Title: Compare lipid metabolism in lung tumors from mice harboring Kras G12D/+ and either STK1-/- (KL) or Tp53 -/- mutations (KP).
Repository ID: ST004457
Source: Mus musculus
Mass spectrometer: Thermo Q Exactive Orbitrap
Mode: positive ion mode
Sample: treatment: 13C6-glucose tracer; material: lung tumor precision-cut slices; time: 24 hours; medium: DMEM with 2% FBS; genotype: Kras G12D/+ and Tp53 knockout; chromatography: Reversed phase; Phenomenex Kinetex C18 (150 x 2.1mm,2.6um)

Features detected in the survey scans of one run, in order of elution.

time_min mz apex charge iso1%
12.88 628.602 8.0e5 - -
12.88 655.565 6.8e5 - -
12.88 1584.190 6.7e5 1 62
12.88 826.571 6.3e5 - -
12.88 1567.241 5.2e5 - -
12.88 846.599 4.7e5 - -
12.89 706.537 4.5e6 - -
12.89 703.574 4.4e6 1 42
12.89 716.558 3.8e6 1 46
12.89 733.557 3.6e6 - -
12.89 783.573 2.6e6 - -
12.89 1574.263 1.2e6 - -
12.89 786.583 1.2e6 - -
12.89 743.600 1.1e6 - -
12.89 1522.176 1.0e6 - -
12.89 701.530 7.6e5 - -
12.89 742.596 6.9e5 - -
12.89 730.615 6.0e5 - -
12.89 759.653 4.6e5 - -
12.90 1626.239 1.1e6 1 121
12.90 1629.249 1.1e6 1 89
12.90 1607.243 1.0e6 1 103
12.90 1587.202 5.5e5 1 86
12.91 1599.277 5.6e6 1 107
12.91 1557.231 2.3e6 1 93
12.91 821.700 1.5e6 1 71
12.91 1565.234 1.1e6 1 70
12.91 711.566 9.9e5 1 40
12.91 1577.276 6.8e5 - -
12.91 1568.244 6.1e5 - -
12.92 1622.329 5.1e6 1 93
12.92 825.714 1.9e6 1 60
12.92 946.719 1.9e6 1 57
12.92 823.707 1.8e6 - -
12.92 708.556 1.1e6 1 44
12.92 1573.261 1.0e6 - -
12.92 1649.294 9.1e5 1 137
12.92 889.699 7.7e5 - -
12.92 829.728 6.7e5 1 57
12.92 808.623 5.4e5 - -
